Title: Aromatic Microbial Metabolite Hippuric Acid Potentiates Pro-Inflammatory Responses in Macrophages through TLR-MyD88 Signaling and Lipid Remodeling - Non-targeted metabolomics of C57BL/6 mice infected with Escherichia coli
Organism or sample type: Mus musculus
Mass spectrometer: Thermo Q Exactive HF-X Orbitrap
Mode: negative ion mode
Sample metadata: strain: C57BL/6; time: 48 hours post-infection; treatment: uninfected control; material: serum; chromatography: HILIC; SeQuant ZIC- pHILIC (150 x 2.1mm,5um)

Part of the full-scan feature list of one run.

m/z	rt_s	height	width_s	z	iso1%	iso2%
166.054	8	8.2e6	6	-	-	-
94.981	10	1.0e7	14	-	-	-
94.981	12	9.9e6	6	-	-	-
93.035	13	5.7e6	6	-	-	-
93.035	16	5.9e6	18	-	-	-
94.981	20	1.0e7	5	-	-	-
166.054	20	8.1e6	10	-	-	-
94.981	24	1.1e7	7	-	-	-
93.035	26	5.9e6	17	-	-	-
94.981	27	1.0e7	8	-	-	-
166.054	28	8.4e6	13	-	-	-
94.981	32	1.1e7	7	-	-	-
94.981	35	1.0e7	3	-	-	-
94.981	37	1.1e7	8	-	-	-
166.054	40	8.8e6	9	-	-	-
93.035	43	5.9e6	17	-	-	-
93.035	52	6.0e6	10	-	-	-
94.981	56	1.1e7	11	-	-	-
94.981	61	1.2e7	8	-	-	-
166.054	64	9.2e6	16	-	-	-
93.035	64	6.1e6	10	-	-	-
94.981	67	1.1e7	6	-	-	-
94.981	71	1.1e7	27	-	-	-
278.225	74	1.5e7	8	2	39	-
465.305	74	1.3e7	7	1	27	5
266.225	74	9.2e6	7	2	35	-
280.241	74	6.7e6	6	2	57	-
288.238	74	6.4e6	7	2	29	-
265.217	74	5.4e6	10	2	37	-
279.735	74	5.3e6	8	-	-	-
250.194	74	5.3e6	7	2	28	-
264.210	74	4.1e6	7	2	37	-
559.474	74	4.0e6	9	1	39	-
265.148	75	7.0e6	8	1	13	5
222.163	75	4.4e6	8	2	24	-
885.552	76	6.5e6	7	1	54	17
327.233	77	1.1e8	8	1	22	3
303.233	77	4.0e7	8	1	23	3
309.280	77	1.9e7	9	1	20	-
307.264	77	1.1e7	8	1	20	-
329.249	77	1.1e7	9	1	24	-
291.125	77	8.0e6	8	2	44	-
295.264	77	5.4e6	8	1	14	-
255.233	78	1.0e9	8	1	17	1
281.249	78	9.4e8	9	1	20	2
279.233	78	7.6e8	8	1	19	2
283.264	78	3.1e8	9	1	20	2
277.218	78	7.0e7	8	1	17	8
319.228	78	3.5e7	8	1	22	-
269.249	78	1.5e7	9	1	20	-
267.233	78	1.3e7	10	1	16	-
343.228	78	9.7e6	8	1	26	-
305.249	78	9.3e6	9	1	21	-
301.217	78	9.2e6	9	1	25	-
70.313	78	8.3e6	9	-	-	-
70.314	78	7.5e6	9	-	-	-
251.202	78	7.4e6	11	2	21	-
69.809	78	6.5e6	8	-	-	-
69.810	78	5.9e6	9	-	-	-
317.212	78	4.8e6	9	1	21	-
253.218	80	1.7e8	8	1	18	4
227.202	80	9.8e7	8	1	13	1
225.186	80	1.4e7	8	1	15	-
241.217	80	1.2e7	9	1	17	-
223.171	80	1.0e7	10	1	12	-
237.150	80	1.0e7	7	1	18	-
241.181	80	6.8e6	9	1	17	-
295.228	80	5.3e6	8	1	18	-
239.166	80	5.2e6	8	-	-	-
199.170	81	9.6e6	8	1	15	-
297.244	81	7.9e6	9	1	18	-
271.228	81	6.3e6	8	1	18	-
496.274	82	1.2e7	9	1	26	-
281.242	82	1.1e7	7	-	-	-
197.155	82	9.1e6	6	-	-	-
695.429	83	2.2e7	6	1	43	10
253.145	84	5.2e6	8	1	17	-
498.290	86	6.3e7	19	1	28	4
374.245	86	7.4e6	18	1	21	-
112.986	86	5.5e6	21	-	-	-
818.557	87	9.3e6	20	1	47	12
94.981	90	8.7e6	7	-	-	-
512.269	93	5.4e7	25	1	30	-
321.044	93	1.2e7	20	1	17	6
172.991	99	4.4e7	4	-	-	-
187.007	99	2.9e7	9	1	7	4
129.056	99	7.7e6	7	-	-	-
93.035	101	7.6e6	40	-	-	-
515.288	103	1.5e8	19	1	15	2
129.056	103	1.4e7	4	-	-	-
405.265	103	1.2e7	22	1	24	3
524.279	103	6.2e6	20	1	31	-
391.286	106	1.6e7	19	1	24	-
500.278	106	5.4e6	19	1	34	-
514.285	108	4.9e8	19	-	-	-
516.281	108	2.0e7	18	1	28	4
129.056	108	1.5e7	8	1	7	-
476.279	108	7.1e6	19	1	24	-
149.061	108	6.6e6	4	-	-	-
128.572	108	4.1e6	19	-	-	-
584.358	109	3.0e7	18	1	29	6
188.986	109	2.2e7	11	1	6	4
628.327	109	9.5e6	19	1	34	7
93.035	109	6.6e6	12	-	-	-
463.284	109	6.1e6	19	1	21	4
522.357	109	5.0e6	18	1	29	-
437.268	110	2.0e7	17	1	22	-
582.343	110	1.6e7	17	1	31	-
604.327	110	1.6e7	18	1	31	-
457.237	110	9.2e6	17	1	22	-
452.279	110	4.8e6	16	-	-	-
433.236	111	5.1e7	13	1	21	3
435.252	111	3.2e7	13	1	22	-
459.252	111	1.6e7	13	1	39	-
518.325	111	1.1e7	12	1	29	3
488.279	111	5.9e6	13	1	25	-
377.270	111	5.0e6	12	1	24	-
481.236	111	4.7e6	20	1	27	-
112.986	111	4.6e6	14	-	-	-
556.326	112	9.5e7	11	1	27	4
580.326	112	8.0e7	13	1	29	-
409.236	112	6.1e7	11	1	21	2
494.326	112	1.6e7	12	1	24	4
149.061	112	1.3e7	7	1	9	-
464.278	112	8.7e6	11	1	21	-
468.250	112	4.4e6	11	1	22	-
78.959	112	4.3e6	10	-	-	-
206.082	113	6.8e6	8	1	14	-
94.981	114	1.1e7	12	-	-	-
115.040	115	1.4e7	6	1	7	-
407.281	116	1.2e8	6	1	27	3
393.265	116	9.1e6	4	1	21	-
184.071	118	4.0e7	3	-	-	-
117.056	118	1.1e7	4	-	-	-
192.067	118	9.1e6	4	-	-	-
126.061	118	7.2e6	3	-	-	-
190.054	118	6.1e6	3	-	-	-
101.061	118	4.3e6	6	-	-	-
166.054	119	9.3e6	4	1	5	4
75.009	120	1.1e7	3	-	-	-
172.991	124	1.7e7	7	-	-	-
75.009	125	2.5e8	4	1	3	-
219.175	125	4.2e6	9	-	-	-
188.986	127	1.1e7	18	-	-	-
75.009	129	3.9e8	6	1	2	1
172.991	132	1.9e7	8	-	-	-
75.009	133	4.1e8	4	1	3	1
93.035	133	5.2e6	7	-	-	-
75.009	136	4.4e8	7	1	2	1
188.986	137	9.0e6	8	-	-	-
75.009	140	4.3e8	8	-	-	-
172.991	141	1.6e7	9	-	-	-
93.035	141	6.5e6	10	-	-	-
188.986	143	7.3e6	10	-	-	-
76.012	144	9.2e6	8	-	-	-
75.009	146	3.7e8	7	1	0	-
94.981	147	1.1e7	6	-	-	-
93.035	147	7.5e6	6	-	-	-
187.007	147	7.2e6	15	-	-	-
75.009	149	3.3e8	7	1	0	-
256.236	151	9.7e6	32	-	-	-
253.217	151	8.5e6	31	-	-	-
227.202	151	7.2e6	36	-	-	-
187.007	151	6.6e6	12	-	-	-
112.986	156	5.7e6	15	-	-	-
327.233	156	4.9e6	34	-	-	-
76.012	157	6.3e6	17	-	-	-
172.991	161	1.4e7	8	-	-	-
188.986	161	4.1e6	16	-	-	-
178.051	162	4.4e6	10	-	-	-
93.035	163	1.1e7	26	1	6	-
498.290	163	1.1e7	29	-	-	-
121.029	163	4.6e6	17	-	-	-
391.286	163	4.4e6	24	1	25	-
433.236	165	1.8e7	26	1	26	2
512.269	165	1.5e7	29	1	28	16
437.268	165	6.8e6	38	1	22	-
75.009	166	2.3e8	7	-	-	-
514.285	166	2.1e8	20	1	31	4
126.061	166	5.9e7	3	1	10	-
556.326	166	3.3e7	25	1	26	5
580.326	166	2.7e7	26	1	31	-
409.236	166	2.2e7	23	1	20	3
435.252	166	1.2e7	25	1	23	4
584.358	166	1.1e7	30	1	31	6
112.986	166	7.6e6	11	-	-	-
237.125	166	6.7e6	16	1	12	-
459.252	166	6.2e6	26	1	39	-
582.343	166	5.8e6	26	1	35	-
494.326	166	5.8e6	20	1	25	6
604.327	166	5.6e6	26	1	35	-
129.056	166	4.8e6	26	1	12	-
518.326	166	4.3e6	30	1	32	-
192.067	166	4.0e6	10	-	-	-
126.061	167	8.9e7	6	1	7	-
140.081	167	1.2e7	4	-	-	-
121.029	167	7.7e6	3	1	10	-
103.040	167	5.9e6	4	-	-	-
405.265	167	4.4e6	17	1	28	20
184.071	168	3.0e8	3	1	1	-
